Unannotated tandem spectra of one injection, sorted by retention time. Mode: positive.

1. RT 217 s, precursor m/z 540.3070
Masse 87.041 Int. 15 | Masse 89.056 Int. 66 | Masse 95.045 Int. 7
Masse 111.039 Int. 17 | Masse 113.055 Int. 7 | Masse 131.065 Int. 7
Masse 133.080 Int. 100 | Masse 134.084 Int. 9 | Masse 137.054 Int. 11
Masse 151.090 Int. 10 | Masse 155.064 Int. 26 | Masse 175.089 Int. 8
Masse 177.105 Int. 37 | Masse 195.114 Int. 18 | Masse 199.088 Int. 15
Masse 239.139 Int. 16 | Masse 243.112 Int. 17 | Masse 283.163 Int. 12
Masse 287.137 Int. 17 | Masse 327.188 Int. 8 | Masse 331.161 Int. 12
Masse 375.186 Int. 8

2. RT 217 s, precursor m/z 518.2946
Masse 87.041 Int. 20 | Masse 89.056 Int. 75 | Masse 95.045 Int. 9
Masse 99.040 Int. 7 | Masse 111.039 Int. 23 | Masse 113.055 Int. 8
Masse 131.064 Int. 8 | Masse 133.080 Int. 100 | Masse 134.083 Int. 8
Masse 137.054 Int. 14 | Masse 151.090 Int. 11 | Masse 155.063 Int. 26
Masse 175.089 Int. 8 | Masse 177.105 Int. 35 | Masse 195.114 Int. 17
Masse 199.088 Int. 16 | Masse 239.139 Int. 15 | Masse 243.112 Int. 17
Masse 283.163 Int. 10 | Masse 287.137 Int. 13 | Masse 327.187 Int. 8
Masse 331.161 Int. 8

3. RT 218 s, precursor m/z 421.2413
Masse 69.031 Int. 12 | Masse 83.046 Int. 12 | Masse 87.040 Int. 43
Masse 89.056 Int. 100 | Masse 99.040 Int. 36 | Masse 100.047 Int. 12
Masse 111.039 Int. 35 | Masse 122.060 Int. 25 | Masse 125.054 Int. 11
Masse 129.050 Int. 17 | Masse 131.065 Int. 11 | Masse 133.080 Int. 86
Masse 137.054 Int. 8 | Masse 144.071 Int. 17 | Masse 155.063 Int. 31
Masse 166.083 Int. 11 | Masse 173.074 Int. 14 | Masse 175.089 Int. 10
Masse 177.104 Int. 28 | Masse 180.094 Int. 21 | Masse 199.089 Int. 8
Masse 261.122 Int. 8

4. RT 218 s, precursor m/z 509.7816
Masse 87.040 Int. 21 | Masse 89.056 Int. 78 | Masse 95.045 Int. 8
Masse 99.039 Int. 8 | Masse 111.039 Int. 22 | Masse 113.055 Int. 8
Masse 131.065 Int. 7 | Masse 133.080 Int. 100 | Masse 134.083 Int. 7
Masse 137.054 Int. 11 | Masse 151.089 Int. 10 | Masse 155.063 Int. 25
Masse 175.090 Int. 7 | Masse 177.104 Int. 29 | Masse 195.114 Int. 16
Masse 199.088 Int. 11 | Masse 239.138 Int. 13 | Masse 243.111 Int. 14
Masse 283.162 Int. 8 | Masse 287.136 Int. 9 | Masse 327.187 Int. 7
Masse 331.159 Int. 6

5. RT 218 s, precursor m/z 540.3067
Masse 87.041 Int. 15 | Masse 89.056 Int. 65 | Masse 95.045 Int. 9
Masse 99.040 Int. 7 | Masse 111.039 Int. 18 | Masse 113.055 Int. 8
Masse 131.065 Int. 8 | Masse 133.080 Int. 100 | Masse 134.084 Int. 8
Masse 137.054 Int. 13 | Masse 151.090 Int. 10 | Masse 155.064 Int. 25
Masse 175.089 Int. 8 | Masse 177.105 Int. 33 | Masse 195.114 Int. 17
Masse 199.088 Int. 19 | Masse 239.139 Int. 14 | Masse 243.112 Int. 18
Masse 283.163 Int. 9 | Masse 287.136 Int. 16 | Masse 331.161 Int. 11
Masse 375.185 Int. 7

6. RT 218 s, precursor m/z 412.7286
Masse 83.045 Int. 18 | Masse 87.041 Int. 53 | Masse 89.056 Int. 100
Masse 99.040 Int. 46 | Masse 111.039 Int. 28 | Masse 120.076 Int. 17
Masse 122.062 Int. 26 | Masse 125.056 Int. 16 | Masse 126.085 Int. 16
Masse 129.049 Int. 23 | Masse 133.080 Int. 78 | Masse 144.071 Int. 22
Masse 155.064 Int. 42 | Masse 166.080 Int. 28 | Masse 177.104 Int. 24
Masse 180.093 Int. 24 | Masse 194.110 Int. 17 | Masse 272.128 Int. 93
Masse 396.255 Int. 18 | Masse 410.205 Int. 28 | Masse 410.237 Int. 20
Masse 411.226 Int. 19

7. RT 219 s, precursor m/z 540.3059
Masse 87.040 Int. 17 | Masse 89.056 Int. 65 | Masse 95.045 Int. 8
Masse 99.040 Int. 8 | Masse 111.039 Int. 19 | Masse 113.055 Int. 8
Masse 131.064 Int. 8 | Masse 133.080 Int. 100 | Masse 134.083 Int. 8
Masse 137.054 Int. 12 | Masse 151.090 Int. 9 | Masse 155.063 Int. 22
Masse 175.089 Int. 8 | Masse 177.104 Int. 32 | Masse 195.114 Int. 17
Masse 199.088 Int. 18 | Masse 239.138 Int. 14 | Masse 243.112 Int. 17
Masse 283.162 Int. 10 | Masse 287.136 Int. 15 | Masse 327.187 Int. 8
Masse 331.160 Int. 10

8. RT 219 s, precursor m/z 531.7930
Masse 87.040 Int. 18 | Masse 89.056 Int. 73 | Masse 95.045 Int. 9
Masse 99.039 Int. 7 | Masse 111.039 Int. 22 | Masse 113.055 Int. 9
Masse 131.064 Int. 8 | Masse 133.080 Int. 100 | Masse 134.083 Int. 8
Masse 137.053 Int. 13 | Masse 151.090 Int. 10 | Masse 155.064 Int. 24
Masse 175.089 Int. 7 | Masse 177.104 Int. 31 | Masse 195.114 Int. 17
Masse 199.088 Int. 16 | Masse 239.138 Int. 14 | Masse 243.112 Int. 16
Masse 283.163 Int. 9 | Masse 287.136 Int. 13 | Masse 327.187 Int. 7
Masse 331.160 Int. 8

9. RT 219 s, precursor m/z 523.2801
Masse 87.041 Int. 24 | Masse 89.056 Int. 86 | Masse 95.045 Int. 9
Masse 99.040 Int. 9 | Masse 111.039 Int. 27 | Masse 113.054 Int. 11
Masse 131.064 Int. 6 | Masse 133.080 Int. 100 | Masse 134.083 Int. 8
Masse 137.054 Int. 16 | Masse 151.089 Int. 6 | Masse 155.064 Int. 26
Masse 175.088 Int. 6 | Masse 177.104 Int. 28 | Masse 195.113 Int. 11
Masse 199.087 Int. 15 | Masse 239.138 Int. 8 | Masse 243.111 Int. 12
Masse 287.136 Int. 10 | Masse 331.160 Int. 8 | Masse 520.241 Int. 10
Masse 520.742 Int. 6

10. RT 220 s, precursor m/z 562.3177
Masse 87.040 Int. 14 | Masse 89.056 Int. 59 | Masse 95.045 Int. 7
Masse 111.039 Int. 16 | Masse 113.055 Int. 7 | Masse 131.064 Int. 8
Masse 133.080 Int. 100 | Masse 134.083 Int. 7 | Masse 137.053 Int. 10
Masse 151.090 Int. 9 | Masse 155.063 Int. 23 | Masse 175.089 Int. 9
Masse 177.104 Int. 37 | Masse 195.114 Int. 17 | Masse 199.088 Int. 15
Masse 239.138 Int. 15 | Masse 243.112 Int. 16 | Masse 283.162 Int. 11
Masse 287.136 Int. 16 | Masse 327.187 Int. 8 | Masse 331.160 Int. 11
Masse 375.185 Int. 8

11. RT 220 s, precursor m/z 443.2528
Masse 69.031 Int. 7 | Masse 87.040 Int. 23 | Masse 89.056 Int. 53
Masse 99.040 Int. 20 | Masse 108.076 Int. 9 | Masse 111.039 Int. 16
Masse 121.059 Int. 12 | Masse 122.060 Int. 15 | Masse 129.049 Int. 8
Masse 133.080 Int. 59 | Masse 144.072 Int. 9 | Masse 155.063 Int. 19
Masse 166.083 Int. 8 | Masse 168.094 Int. 32 | Masse 177.103 Int. 21
Masse 194.096 Int. 26 | Masse 195.104 Int. 18 | Masse 297.146 Int. 7
Masse 315.156 Int. 62 | Masse 316.159 Int. 19 | Masse 440.234 Int. 100
Masse 441.237 Int. 49

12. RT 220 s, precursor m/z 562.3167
Masse 87.040 Int. 14 | Masse 89.056 Int. 63 | Masse 95.045 Int. 9
Masse 111.039 Int. 16 | Masse 113.054 Int. 7 | Masse 131.064 Int. 8
Masse 133.080 Int. 100 | Masse 134.083 Int. 8 | Masse 137.053 Int. 12
Masse 151.089 Int. 9 | Masse 155.063 Int. 22 | Masse 175.088 Int. 7
Masse 177.104 Int. 34 | Masse 195.114 Int. 15 | Masse 199.087 Int. 18
Masse 239.138 Int. 14 | Masse 243.111 Int. 17 | Masse 283.162 Int. 10
Masse 287.136 Int. 16 | Masse 327.186 Int. 7 | Masse 331.160 Int. 11
Masse 375.184 Int. 7

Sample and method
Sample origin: Homo sapiens
MS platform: impact
Study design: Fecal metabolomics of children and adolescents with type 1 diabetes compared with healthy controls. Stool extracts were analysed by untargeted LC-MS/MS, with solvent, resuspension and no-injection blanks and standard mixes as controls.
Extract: methanol-water (1:1)
Clinical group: healthy
Material: feces
Method: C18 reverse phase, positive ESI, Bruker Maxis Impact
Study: SEED Grants - - Fecal
Accession: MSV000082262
